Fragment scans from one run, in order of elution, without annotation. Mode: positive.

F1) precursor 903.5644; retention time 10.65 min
> 459.2166 = 6
> 460.2254 = 19
> 461.2264 = 20
> 492.2530 = 23
> 493.2522 = 6
> 494.2580 = 6
> 505.2176 = 10
> 506.2224 = 6
> 515.2415 = 11
> 519.2390 = 32
> 520.2455 = 100
> 521.2522 = 47
> 533.2609 = 7
> 548.2750 = 23
> 549.2806 = 7
> 575.2628 = 24
> 593.2800 = 16
> 594.2725 = 8
> 606.2845 = 84
> 607.2895 = 38
> 608.2863 = 13
> 635.2890 = 15
> 703.3354 = 8
> 885.5568 = 12
> 886.5601 = 17
> 887.5674 = 14
> 888.5699 = 6
> 903.5648 = 90

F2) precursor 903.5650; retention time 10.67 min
> 459.2164 = 6
> 460.2254 = 18
> 461.2290 = 11
> 492.2529 = 23
> 493.2581 = 12
> 505.2231 = 14
> 515.2435 = 8
> 516.2454 = 6
> 519.2388 = 31
> 520.2449 = 100
> 521.2499 = 35
> 547.2724 = 7
> 548.2832 = 15
> 549.2840 = 8
> 575.2659 = 20
> 576.2691 = 8
> 591.2616 = 5
> 593.2773 = 16
> 606.2833 = 94
> 607.2869 = 40
> 608.2906 = 8
> 635.2877 = 16
> 636.2844 = 5
> 703.3516 = 5
> 885.5562 = 11
> 886.5609 = 22
> 887.5631 = 11
> 903.5652 = 90

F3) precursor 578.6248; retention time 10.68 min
> 97.0997 = 5
> 111.1154 = 4
> 239.2341 = 5
> 253.1481 = 3
> 267.2737 = 5
> 268.3002 = 8
> 270.3139 = 6
> 282.3087 = 5
> 284.3273 = 5
> 295.2970 = 7
> 296.3305 = 3
> 300.3276 = 9
> 312.1976 = 3
> 323.3232 = 3
> 324.3704 = 7
> 326.3743 = 6
> 327.3123 = 4
> 327.3567 = 4
> 328.3556 = 3
> 338.3712 = 5
> 341.3971 = 6
> 345.1227 = 4
> 364.3999 = 4
> 407.2353 = 4
> 562.6308 = 7
> 563.5695 = 4
> 576.6395 = 9
> 578.6230 = 100

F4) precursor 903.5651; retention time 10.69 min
> 459.2194 = 7
> 460.2266 = 26
> 461.2297 = 11
> 492.2498 = 37
> 493.2537 = 14
> 505.2203 = 12
> 506.2276 = 8
> 519.2377 = 39
> 520.2476 = 100
> 521.2494 = 44
> 522.2578 = 8
> 533.2480 = 9
> 547.2735 = 9
> 548.2784 = 19
> 549.2760 = 9
> 575.2621 = 21
> 576.2674 = 6
> 593.2748 = 12
> 594.2848 = 6
> 606.2837 = 91
> 607.2861 = 35
> 608.2891 = 6
> 635.2861 = 20
> 703.3530 = 9
> 885.5495 = 5
> 886.5610 = 22
> 887.5598 = 11
> 903.5663 = 76

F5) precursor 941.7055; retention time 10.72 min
> 317.2058 = 19
> 335.2193 = 15
> 377.2650 = 11
> 531.3745 = 10
> 541.3802 = 14
> 542.3843 = 10
> 575.4256 = 8
> 611.4675 = 12
> 629.4756 = 15
> 641.4704 = 9
> 683.4825 = 13
> 684.4905 = 15
> 685.4774 = 14
> 701.4943 = 28
> 713.4947 = 14
> 735.5283 = 9
> 737.5591 = 10
> 740.6102 = 11
> 765.5341 = 39
> 766.5394 = 20
> 781.5187 = 16
> 835.6138 = 49
> 836.6264 = 22
> 853.6167 = 100
> 854.6176 = 47
> 855.6168 = 15
> 923.7090 = 14
> 941.6966 = 23

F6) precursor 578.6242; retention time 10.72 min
> 109.1003 = 3
> 239.1979 = 3
> 239.2332 = 3
> 268.2932 = 9
> 270.3145 = 6
> 282.3261 = 4
> 295.2939 = 3
> 296.3352 = 5
> 300.3222 = 10
> 301.2134 = 3
> 310.3193 = 3
> 323.3436 = 3
> 324.3665 = 6
> 326.3770 = 4
> 562.6122 = 6
> 575.3823 = 3
> 576.6471 = 7
> 578.6223 = 100

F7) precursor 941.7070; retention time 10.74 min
> 247.1305 = 25
> 265.1412 = 14
> 317.2085 = 19
> 335.2175 = 32
> 377.2668 = 17
> 461.3607 = 41
> 541.3845 = 27
> 587.4005 = 16
> 600.3983 = 15
> 601.4135 = 16
> 611.4658 = 15
> 629.4826 = 32
> 683.4901 = 25
> 684.4893 = 24
> 701.5019 = 44
> 702.5044 = 16
> 713.5037 = 28
> 740.5786 = 21
> 741.5283 = 17
> 741.6207 = 14
> 765.5244 = 55
> 766.5358 = 26
> 835.6121 = 66
> 836.6093 = 33
> 853.6221 = 100
> 854.6054 = 43
> 923.6926 = 17
> 941.7017 = 23

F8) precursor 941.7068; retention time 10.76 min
> 240.0638 = 20
> 253.0629 = 19
> 335.2154 = 43
> 336.2194 = 19
> 377.2685 = 23
> 447.3485 = 25
> 461.3575 = 28
> 505.2791 = 20
> 505.3551 = 21
> 541.3882 = 33
> 575.4082 = 19
> 629.4777 = 35
> 671.4805 = 28
> 683.4958 = 41
> 684.4855 = 32
> 685.4955 = 19
> 701.5002 = 42
> 702.4961 = 24
> 724.5251 = 43
> 741.5339 = 38
> 765.5248 = 32
> 835.6072 = 43
> 836.6077 = 29
> 853.6252 = 100
> 854.6155 = 44
> 855.6323 = 21
> 923.7013 = 29
> 941.7089 = 29

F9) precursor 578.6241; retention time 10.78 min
> 173.1039 = 3
> 173.1268 = 4
> 199.1064 = 4
> 221.1526 = 4
> 237.1017 = 3
> 239.2327 = 3
> 268.3000 = 8
> 270.3119 = 5
> 271.3159 = 4
> 282.3187 = 5
> 300.3264 = 10
> 301.3258 = 3
> 312.3598 = 3
> 324.3649 = 5
> 328.3560 = 3
> 337.1720 = 4
> 338.3821 = 5
> 352.3982 = 3
> 561.5901 = 3
> 562.6302 = 4
> 576.4208 = 4
> 576.6350 = 12
> 578.6281 = 100

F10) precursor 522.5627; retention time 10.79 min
> 223.0732 = 4
> 239.2369 = 10
> 240.2344 = 6
> 256.3022 = 5
> 267.2633 = 11
> 268.2985 = 19
> 269.3062 = 4
> 270.3163 = 9
> 271.3177 = 6
> 283.3261 = 8
> 284.3307 = 7
> 296.3320 = 24
> 300.3298 = 11
> 328.3526 = 28
> 353.3397 = 4
> 353.3629 = 5
> 354.3948 = 4
> 355.4262 = 5
> 356.3835 = 8
> 357.3952 = 4
> 366.4064 = 4
> 370.3701 = 9
> 377.1836 = 4
> 377.2856 = 4
> 388.1818 = 4
> 519.2791 = 4
> 520.5767 = 7
> 522.5666 = 100

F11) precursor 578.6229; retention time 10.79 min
> 140.1496 = 4
> 195.1303 = 4
> 198.2335 = 3
> 242.8447 = 4
> 254.2484 = 3
> 254.2816 = 3
> 264.0144 = 3
> 267.2632 = 6
> 268.2966 = 6
> 270.3076 = 8
> 282.3179 = 6
> 295.3009 = 8
> 298.3142 = 4
> 300.3248 = 18
> 324.3661 = 9
> 326.3826 = 8
> 328.3750 = 3
> 340.3576 = 4
> 401.2095 = 4
> 536.9273 = 3
> 560.5908 = 3
> 562.6237 = 6
> 563.5704 = 4
> 564.6104 = 3
> 575.4099 = 8
> 576.5936 = 5
> 576.6558 = 8
> 578.6216 = 100

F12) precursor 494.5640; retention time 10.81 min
> 125.1252 = 4
> 133.9725 = 4
> 181.0553 = 4
> 187.0295 = 4
> 210.0799 = 5
> 226.9053 = 4
> 240.2796 = 4
> 242.3040 = 5
> 244.2640 = 3
> 254.2877 = 4
> 268.3000 = 7
> 269.2476 = 4
> 282.3202 = 5
> 284.3299 = 5
> 318.8015 = 4
> 336.8047 = 6
> 339.3849 = 4
> 356.4065 = 5
> 369.4003 = 3
> 381.8219 = 4
> 383.1627 = 5
> 403.3129 = 4
> 492.5511 = 7
> 494.5644 = 100

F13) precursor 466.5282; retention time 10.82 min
> 133.1066 = 6
> 156.1792 = 6
> 214.2467 = 6
> 231.1313 = 5
> 234.1425 = 7
> 239.2304 = 5
> 242.2833 = 6
> 330.1373 = 7
> 464.5036 = 5
> 466.5295 = 100

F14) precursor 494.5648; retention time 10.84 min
> 161.0106 = 4
> 221.0876 = 4
> 239.0883 = 4
> 240.2626 = 12
> 242.2839 = 6
> 270.3174 = 4
> 282.3237 = 4
> 284.3274 = 13
> 288.0757 = 4
> 289.0542 = 4
> 300.3266 = 15
> 301.3420 = 5
> 317.8070 = 4
> 318.7956 = 4
> 336.7971 = 5
> 379.4034 = 4
> 448.2261 = 4
> 470.9648 = 4
> 478.5622 = 4
> 492.5470 = 9
> 494.5630 = 100

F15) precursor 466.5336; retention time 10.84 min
> 132.9895 = 6
> 182.1839 = 7
> 227.1896 = 7
> 230.2560 = 6
> 235.1222 = 6
> 267.2686 = 9
> 268.2761 = 6
> 296.3309 = 8
> 300.3215 = 5
> 335.1417 = 11
> 347.1647 = 6
> 421.2410 = 7
> 464.5128 = 18
> 466.5331 = 100

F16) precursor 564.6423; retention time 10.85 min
> 282.2744 = 1
> 284.3318 = 2
> 310.3091 = 1
> 312.3683 = 1
> 313.3621 = 1
> 328.3559 = 1
> 340.3929 = 1
> 548.5715 = 1
> 562.6276 = 3
> 564.6424 = 100

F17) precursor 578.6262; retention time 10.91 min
> 109.1032 = 5
> 111.1174 = 3
> 169.1285 = 4
> 174.9821 = 4
> 196.0930 = 3
> 239.2366 = 7
> 240.0353 = 4
> 267.2703 = 6
> 268.2974 = 6
> 270.3088 = 6
> 282.2784 = 6
> 283.3185 = 5
> 295.3004 = 3
> 296.3354 = 8
> 300.3255 = 13
> 310.2768 = 3
> 313.2936 = 3
> 322.3218 = 3
> 420.2437 = 4
> 575.2824 = 3
> 576.3920 = 6
> 576.4371 = 7
> 576.6322 = 13
> 578.6245 = 100

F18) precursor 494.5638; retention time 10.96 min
> 115.9679 = 6
> 116.0787 = 8
> 160.1785 = 5
> 167.0442 = 5
> 177.0082 = 5
> 177.0844 = 4
> 209.0775 = 5
> 212.2330 = 4
> 227.9045 = 5
> 240.2708 = 4
> 259.2099 = 6
> 268.2900 = 7
> 270.3166 = 5
> 273.7854 = 4
> 282.3141 = 11
> 284.3236 = 5
> 300.3287 = 8
> 303.8222 = 4
> 340.3943 = 5
> 342.3739 = 6
> 354.7730 = 5
> 435.4572 = 6
> 478.5264 = 9
> 492.5470 = 13
> 492.8659 = 5
> 494.5642 = 100

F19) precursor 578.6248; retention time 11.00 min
> 133.0515 = 3
> 191.1762 = 3
> 205.0955 = 3
> 249.1482 = 3
> 254.2418 = 3
> 267.2641 = 12
> 268.3033 = 5
> 270.3146 = 7
> 271.3158 = 3
> 272.2570 = 3
> 284.3219 = 7
> 291.1577 = 3
> 295.2971 = 9
> 296.3287 = 6
> 298.3147 = 4
> 300.3299 = 18
> 301.3268 = 6
> 309.1652 = 3
> 324.2926 = 3
> 324.3416 = 6
> 326.3412 = 3
> 326.3868 = 4
> 352.3980 = 5
> 447.3043 = 3
> 562.6234 = 3
> 575.4172 = 5
> 576.6367 = 14
> 578.6264 = 100

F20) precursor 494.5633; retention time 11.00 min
> 122.0289 = 6
> 154.1265 = 6
> 172.1740 = 5
> 215.0827 = 4
> 218.8705 = 5
> 242.2906 = 5
> 282.3196 = 7
> 284.3312 = 9
> 296.3349 = 4
> 300.3308 = 12
> 301.3206 = 5
> 318.7865 = 6
> 337.2926 = 5
> 366.3867 = 5
> 426.8016 = 5
> 491.5291 = 7
> 492.5526 = 13
> 494.5641 = 100

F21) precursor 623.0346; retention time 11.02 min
> 203.9914 = 9
> 204.9710 = 7
> 269.9327 = 14
> 282.3132 = 9
> 300.2902 = 14
> 300.3266 = 75
> 301.3288 = 15
> 311.9424 = 9
> 331.9489 = 14
> 333.9482 = 8
> 353.9503 = 10
> 393.9688 = 22
> 413.9730 = 16
> 415.9514 = 8
> 415.9779 = 16
> 455.9736 = 17
> 475.9975 = 22
> 477.9882 = 30
> 540.0009 = 100
> 541.0042 = 10
> 558.0154 = 22
> 602.6242 = 9
> 605.6385 = 9
> 620.6282 = 7
> 620.7064 = 31
> 621.4016 = 10
> 621.4268 = 12
> 623.0273 = 68

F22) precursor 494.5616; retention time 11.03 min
> 167.1178 = 4
> 184.1767 = 4
> 222.1402 = 5
> 227.0638 = 5
> 240.2686 = 4
> 243.2798 = 4
> 270.3065 = 5
> 282.3133 = 5
> 284.3291 = 7
> 298.0805 = 4
> 300.3292 = 13
> 315.1769 = 4
> 327.3741 = 4
> 336.8024 = 5
> 341.3463 = 4
> 377.7915 = 4
> 439.1750 = 4
> 452.4816 = 4
> 492.5472 = 7
> 494.5626 = 100

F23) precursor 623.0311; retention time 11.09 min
> 247.9396 = 12
> 282.2740 = 11
> 288.9360 = 11
> 289.9436 = 14
> 290.0022 = 9
> 290.9493 = 10
> 296.3320 = 10
> 300.2829 = 14
> 300.3245 = 98
> 301.3344 = 20
> 327.9628 = 10
> 331.9529 = 17
> 333.9497 = 15
> 351.9605 = 11
> 393.9723 = 31
> 395.9601 = 20
> 413.9668 = 19
> 415.9678 = 11
> 455.9869 = 25
> 477.9867 = 57
> 478.9815 = 12
> 540.0042 = 70
> 541.0086 = 9
> 558.0170 = 39
> 559.0306 = 10
> 620.7090 = 21
> 621.4313 = 12
> 623.0356 = 100

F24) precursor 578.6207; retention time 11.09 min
> 135.1182 = 3
> 149.1102 = 3
> 268.2990 = 7
> 270.3110 = 7
> 283.3160 = 3
> 284.3300 = 5
> 295.2941 = 4
> 296.3304 = 12
> 300.3268 = 25
> 310.3491 = 4
> 312.3504 = 3
> 313.3234 = 3
> 326.3530 = 4
> 338.3709 = 3
> 352.3800 = 3
> 356.3848 = 4
> 507.3811 = 4
> 534.4895 = 3
> 560.5909 = 3
> 562.6252 = 4
> 563.6340 = 4
> 575.4282 = 4
> 576.6362 = 7
> 578.6244 = 100

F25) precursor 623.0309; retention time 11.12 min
> 189.9663 = 8
> 282.2763 = 17
> 287.9453 = 14
> 290.9271 = 11
> 300.2851 = 25
> 300.3264 = 82
> 301.3299 = 8
> 331.9474 = 16
> 331.9756 = 14
> 336.9497 = 9
> 338.3814 = 11
> 351.9566 = 10
> 352.3913 = 9
> 393.9695 = 19
> 395.9683 = 11
> 413.9800 = 14
> 415.9824 = 9
> 455.9796 = 26
> 475.9915 = 28
> 477.9825 = 59
> 478.9901 = 9
> 540.0054 = 88
> 541.0071 = 23
> 558.0148 = 35
> 619.4117 = 12
> 620.7048 = 39
> 621.4184 = 14
> 623.0287 = 100

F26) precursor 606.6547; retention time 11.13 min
> 109.1037 = 8
> 153.1044 = 3
> 185.0634 = 5
> 264.2836 = 3
> 266.2836 = 4
> 267.2710 = 9
> 282.2707 = 4
> 283.2622 = 4
> 284.2965 = 5
> 296.3351 = 6
> 309.1341 = 3
> 328.3515 = 3
> 340.3913 = 5
> 352.3650 = 3
> 354.3643 = 3
> 370.3641 = 3
> 549.4470 = 4
> 590.6660 = 5
> 591.6905 = 3
> 604.5389 = 3
> 604.6442 = 6
> 604.6729 = 7
> 606.6589 = 100

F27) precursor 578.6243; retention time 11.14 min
> 137.0984 = 3
> 195.1036 = 6
> 240.2408 = 4
> 243.0486 = 3
> 256.3014 = 3
> 267.2632 = 4
> 268.2668 = 4
> 270.3154 = 14
> 274.2710 = 3
> 282.2766 = 3
> 296.3270 = 14
> 300.3234 = 9
> 301.3315 = 10
> 312.3511 = 3
> 324.3619 = 10
> 325.3642 = 5
> 326.2800 = 3
> 326.3731 = 5
> 327.3428 = 3
> 327.3892 = 3
> 340.3519 = 4
> 352.3886 = 4
> 409.1262 = 3
> 562.6243 = 4
> 576.6312 = 11
> 578.6243 = 100

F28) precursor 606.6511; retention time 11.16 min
> 192.1042 = 4
> 201.0153 = 5
> 254.0412 = 4
> 261.0680 = 4
> 267.2681 = 4
> 280.2897 = 4
> 285.3063 = 5
> 295.3164 = 4
> 296.3034 = 8
> 296.3335 = 6
> 300.3251 = 6
> 323.3363 = 6
> 328.3548 = 4
> 352.3539 = 9
> 352.3866 = 5
> 356.3874 = 5
> 366.3403 = 4
> 401.3317 = 4
> 586.6193 = 4
> 591.6522 = 4
> 603.4434 = 4
> 604.4476 = 4
> 604.6310 = 6
> 606.6500 = 100

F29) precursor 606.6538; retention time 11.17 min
> 109.1054 = 3
> 177.0511 = 3
> 267.2647 = 7
> 270.3094 = 3
> 284.3353 = 3
> 285.3463 = 3
> 286.2699 = 3
> 296.3300 = 6
> 323.3268 = 9
> 324.3329 = 4
> 328.3564 = 4
> 329.3740 = 4
> 334.3512 = 3
> 345.1579 = 3
> 352.3862 = 5
> 353.3699 = 3
> 353.4015 = 3
> 354.3656 = 3
> 356.3899 = 4
> 478.2945 = 3
> 494.4165 = 4
> 591.6636 = 3
> 604.6299 = 4
> 606.6507 = 100

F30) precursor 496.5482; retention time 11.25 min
> 142.9984 = 6
> 185.0107 = 6
> 185.0751 = 9
> 192.9972 = 6
> 229.0326 = 6
> 282.3203 = 10
> 284.3305 = 10
> 300.3274 = 46
> 301.3338 = 10
> 352.1052 = 6
> 424.4133 = 6
> 430.2402 = 6
> 478.5304 = 11
> 494.5646 = 100
> 496.5415 = 37

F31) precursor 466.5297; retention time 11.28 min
> 97.1024 = 7
> 132.9860 = 6
> 137.1390 = 7
> 156.1289 = 6
> 156.1763 = 6
> 158.0151 = 6
> 195.0923 = 6
> 212.2385 = 9
> 249.2546 = 6
> 261.1693 = 6
> 267.2717 = 11
> 275.1585 = 6
> 296.3342 = 7
> 298.0381 = 6
> 314.2986 = 7
> 329.0356 = 6
> 406.0312 = 6
> 422.4280 = 7
> 464.2348 = 6
> 464.4882 = 6
> 466.5331 = 100

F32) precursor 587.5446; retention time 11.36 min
> 117.9662 = 5
> 123.1143 = 5
> 194.0846 = 4
> 273.1397 = 4
> 311.1450 = 4
> 329.1653 = 4
> 377.2240 = 5
> 437.2191 = 4
> 471.4158 = 4
> 479.2170 = 5
> 585.3429 = 5
> 585.4496 = 4
> 585.6006 = 5
> 587.5492 = 100

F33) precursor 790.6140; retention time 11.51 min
> 132.9919 = 2
> 149.0461 = 3
> 184.0726 = 5
> 281.0811 = 3
> 326.2323 = 2
> 420.2715 = 28
> 421.2846 = 2
> 543.4274 = 2
> 722.4950 = 3
> 722.6284 = 100
> 723.6362 = 45
> 724.6369 = 13
> 725.6273 = 4
> 761.5844 = 2

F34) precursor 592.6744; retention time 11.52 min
> 267.2642 = 1
> 270.2849 = 1
> 270.3102 = 1
> 277.1907 = 1
> 282.3228 = 1
> 284.3381 = 3
> 285.2990 = 1
> 300.3202 = 1
> 303.0220 = 1
> 305.1315 = 1
> 338.3817 = 1
> 340.3909 = 3
> 341.3953 = 1
> 356.3855 = 3
> 357.3882 = 1
> 576.5967 = 1
> 577.6040 = 1
> 589.5496 = 1
> 589.6518 = 2
> 590.6575 = 8
> 592.6737 = 100

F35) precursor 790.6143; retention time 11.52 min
> 120.9950 = 3
> 133.9744 = 3
> 153.1324 = 5
> 177.0282 = 4
> 184.0768 = 7
> 239.0931 = 3
> 340.2724 = 2
> 340.2925 = 3
> 354.2460 = 2
> 380.2824 = 3
> 420.2686 = 19
> 421.2724 = 4
> 422.2748 = 2
> 611.4797 = 3
> 722.3558 = 2
> 722.5099 = 3
> 722.6269 = 100
> 723.6253 = 46
> 724.6292 = 15
> 725.6402 = 2
> 788.6414 = 2

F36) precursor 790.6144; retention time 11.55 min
> 125.0760 = 3
> 146.0141 = 3
> 184.0734 = 7
> 241.0770 = 3
> 248.1295 = 3
> 331.1836 = 3
> 362.2633 = 3
> 420.2671 = 28
> 421.2868 = 4
> 451.0813 = 3
> 673.4576 = 2
> 722.6278 = 100
> 722.9277 = 3
> 723.6379 = 57
> 724.6334 = 10
> 734.6845 = 3

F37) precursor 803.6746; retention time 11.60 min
> 208.0312 = 3
> 253.0616 = 3
> 391.2234 = 3
> 713.4695 = 3
> 734.6479 = 7
> 735.6773 = 4
> 801.6625 = 4
> 803.6740 = 100

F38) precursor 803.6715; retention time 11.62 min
> 209.0821 = 4
> 249.1303 = 5
> 260.0573 = 6
> 278.0634 = 4
> 381.2338 = 5
> 607.5110 = 5
> 734.6699 = 6
> 735.6713 = 6
> 736.6623 = 5
> 737.6016 = 6
> 803.6757 = 100

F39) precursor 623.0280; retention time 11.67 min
> 125.9922 = 27
> 218.0837 = 8
> 248.9836 = 7
> 282.2757 = 9
> 282.3148 = 8
> 288.9290 = 8
> 300.3251 = 100
> 301.3282 = 13
> 323.3240 = 9
> 331.9518 = 13
> 336.9488 = 7
> 352.9356 = 8
> 391.9772 = 12
> 393.9691 = 41
> 394.9635 = 7
> 415.9345 = 8
> 415.9799 = 19
> 455.9981 = 23
> 475.9936 = 16
> 477.9810 = 30
> 540.0058 = 94
> 541.0043 = 18
> 558.0142 = 24
> 559.0151 = 7
> 620.6384 = 12
> 620.7012 = 26
> 621.4182 = 8
> 623.0347 = 71

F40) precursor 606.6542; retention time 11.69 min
> 137.1329 = 3
> 138.1350 = 3
> 167.0551 = 3
> 175.0707 = 3
> 190.0882 = 3
> 254.2644 = 3
> 266.2852 = 3
> 267.2652 = 10
> 282.3201 = 3
> 284.3023 = 9
> 296.3283 = 3
> 297.3305 = 3
> 299.2364 = 3
> 300.3227 = 5
> 326.3744 = 4
> 328.3492 = 3
> 338.3732 = 3
> 340.3540 = 2
> 409.2065 = 3
> 564.5627 = 3
> 591.6622 = 3
> 603.3940 = 4
> 604.6752 = 6
> 606.6552 = 100

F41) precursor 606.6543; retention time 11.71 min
> 97.0901 = 3
> 109.1028 = 4
> 111.1182 = 4
> 149.1037 = 3
> 159.0378 = 4
> 251.1096 = 3
> 259.0929 = 4
> 267.2722 = 4
> 270.2747 = 6
> 282.3159 = 5
> 284.2950 = 4
> 284.3378 = 3
> 285.2947 = 6
> 300.3278 = 4
> 323.3291 = 9
> 324.3275 = 4
> 328.3687 = 4
> 329.3911 = 3
> 340.3514 = 4
> 340.3941 = 5
> 352.3854 = 3
> 356.3862 = 3
> 358.1932 = 4
> 372.2289 = 3
> 559.3222 = 3
> 590.6567 = 3
> 604.5247 = 4
> 606.6543 = 100

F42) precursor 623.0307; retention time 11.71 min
> 99.0067 = 10
> 274.9320 = 10
> 282.2733 = 27
> 287.9470 = 8
> 300.2821 = 14
> 300.3251 = 100
> 301.3300 = 19
> 309.9506 = 10
> 329.9497 = 9
> 331.9391 = 14
> 351.9622 = 13
> 353.9554 = 16
> 393.9660 = 24
> 394.9702 = 8
> 413.9748 = 19
> 415.9692 = 31
> 455.9921 = 33
> 475.9850 = 25
> 477.9891 = 32
> 520.0007 = 9
> 539.9517 = 9
> 539.9987 = 96
> 541.0132 = 14
> 558.0112 = 32
> 604.6299 = 12
> 619.4391 = 10
> 620.7084 = 59
> 623.0328 = 66

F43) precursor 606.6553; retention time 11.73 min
> 148.9779 = 3
> 254.2909 = 5
> 267.1185 = 4
> 267.2683 = 8
> 280.3019 = 4
> 284.2562 = 4
> 284.2806 = 6
> 284.3272 = 7
> 296.3297 = 8
> 311.2924 = 5
> 323.3276 = 10
> 324.3303 = 5
> 328.3607 = 12
> 351.3742 = 3
> 352.1680 = 3
> 352.3981 = 5
> 354.3664 = 7
> 371.3771 = 4
> 409.4534 = 3
> 567.5084 = 4
> 590.6600 = 4
> 603.4212 = 5
> 604.5683 = 4
> 604.6249 = 5
> 604.6840 = 5
> 606.6554 = 100

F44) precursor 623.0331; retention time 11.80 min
> 165.0611 = 8
> 204.9723 = 11
> 241.9450 = 8
> 282.2832 = 18
> 287.9415 = 16
> 289.9424 = 18
> 300.2888 = 9
> 300.3246 = 100
> 301.2813 = 12
> 301.3235 = 14
> 309.9478 = 10
> 331.9519 = 16
> 340.3928 = 9
> 368.3937 = 12
> 393.9691 = 30
> 413.9752 = 17
> 415.9727 = 18
> 455.9953 = 14
> 478.0028 = 11
> 520.0079 = 9
> 539.9216 = 12
> 540.0047 = 82
> 541.0076 = 11
> 558.0129 = 17
> 620.6466 = 12
> 620.6995 = 21
> 621.4339 = 14
> 623.0289 = 84

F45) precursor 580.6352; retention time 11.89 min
> 181.0903 = 5
> 184.1001 = 5
> 189.0846 = 3
> 220.1099 = 4
> 267.2706 = 4
> 268.2696 = 4
> 268.3160 = 4
> 269.3089 = 3
> 270.3116 = 3
> 283.2798 = 4
> 296.2858 = 7
> 296.3387 = 10
> 297.3261 = 5
> 300.2844 = 5
> 300.3199 = 24
> 301.3379 = 5
> 303.0936 = 4
> 308.3391 = 4
> 324.3551 = 7
> 328.3029 = 3
> 338.3765 = 4
> 522.5410 = 4
> 562.6305 = 6
> 563.4481 = 4
> 577.3270 = 4
> 578.6199 = 100
> 580.6344 = 88

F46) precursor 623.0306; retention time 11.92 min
> 123.9992 = 11
> 125.9941 = 7
> 282.3159 = 20
> 284.3257 = 8
> 290.9279 = 7
> 292.9213 = 8
> 300.2898 = 33
> 300.3239 = 100
> 309.9497 = 10
> 331.9544 = 12
> 333.9507 = 6
> 350.2628 = 7
> 352.9556 = 6
> 356.3791 = 6
> 393.9682 = 22
> 413.9688 = 18
> 415.9637 = 8
> 455.9970 = 13
> 475.9994 = 10
> 477.9906 = 28
> 540.0056 = 75
> 541.0231 = 16
> 558.0203 = 24
> 620.3987 = 7
> 620.7036 = 49
> 621.4023 = 10
> 621.4398 = 8
> 623.0339 = 73

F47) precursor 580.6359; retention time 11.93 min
> 95.0879 = 3
> 114.1060 = 3
> 123.1171 = 4
> 164.0580 = 4
> 171.1877 = 3
> 267.2724 = 10
> 281.1364 = 3
> 282.2773 = 6
> 296.3375 = 4
> 300.3255 = 48
> 310.3469 = 4
> 323.3310 = 5
> 324.3616 = 15
> 338.3729 = 6
> 340.2773 = 3
> 352.3907 = 4
> 353.3968 = 3
> 356.3315 = 3
> 356.3764 = 7
> 416.2314 = 3
> 426.4636 = 3
> 486.1644 = 3
> 522.6005 = 3
> 562.6179 = 4
> 563.6301 = 3
> 577.6507 = 4
> 578.6237 = 100
> 580.6370 = 55

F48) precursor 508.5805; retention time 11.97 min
> 256.2967 = 3
> 257.3025 = 1
> 272.2954 = 1
> 284.3262 = 3
> 285.3384 = 1
> 338.3745 = 1
> 340.3885 = 1
> 356.3864 = 14
> 357.3926 = 2
> 506.5626 = 1
> 508.5800 = 100

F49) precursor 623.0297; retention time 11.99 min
> 190.1082 = 10
> 248.9785 = 7
> 271.9321 = 11
> 282.2768 = 14
> 291.9364 = 12
> 300.3232 = 100
> 301.3308 = 22
> 311.3210 = 11
> 329.9542 = 7
> 338.3422 = 8
> 351.9599 = 9
> 356.3932 = 11
> 393.9671 = 17
> 395.9679 = 8
> 413.9846 = 15
> 415.9697 = 12
> 455.9854 = 10
> 457.9786 = 8
> 475.9918 = 26
> 476.9976 = 7
> 477.9981 = 24
> 540.0113 = 77
> 558.0211 = 37
> 604.6332 = 7
> 620.6395 = 9
> 620.7090 = 21
> 621.4348 = 23
> 623.0329 = 91

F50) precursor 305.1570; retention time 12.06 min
> 105.0345 = 3
> 143.0465 = 4
> 191.0696 = 3
> 197.0944 = 3
> 209.8995 = 3
> 212.2344 = 8
> 213.2409 = 3
> 249.1134 = 4
> 303.1371 = 6
> 303.3051 = 3
> 305.1572 = 100

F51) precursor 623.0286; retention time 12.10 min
> 282.2802 = 16
> 290.0005 = 9
> 290.9300 = 10
> 300.2885 = 12
> 300.3234 = 31
> 301.3312 = 12
> 331.9501 = 21
> 333.9469 = 11
> 336.9581 = 9
> 351.9569 = 9
> 368.3896 = 9
> 373.9540 = 9
> 391.9652 = 10
> 393.9692 = 26
> 413.9733 = 22
> 415.9744 = 10
> 416.9570 = 8
> 455.9872 = 22
> 475.9905 = 18
> 477.9935 = 38
> 478.9886 = 9
> 540.0051 = 99
> 540.9989 = 12
> 558.0168 = 50
> 559.0215 = 8
> 620.7106 = 20
> 621.4141 = 14
> 623.0353 = 100

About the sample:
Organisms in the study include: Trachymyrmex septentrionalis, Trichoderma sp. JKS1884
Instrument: maXis
Material: fungus garden
Time: day 4
Treatment: untreated (dry)
Extract: dichloromethane:methanol 2:1
Title: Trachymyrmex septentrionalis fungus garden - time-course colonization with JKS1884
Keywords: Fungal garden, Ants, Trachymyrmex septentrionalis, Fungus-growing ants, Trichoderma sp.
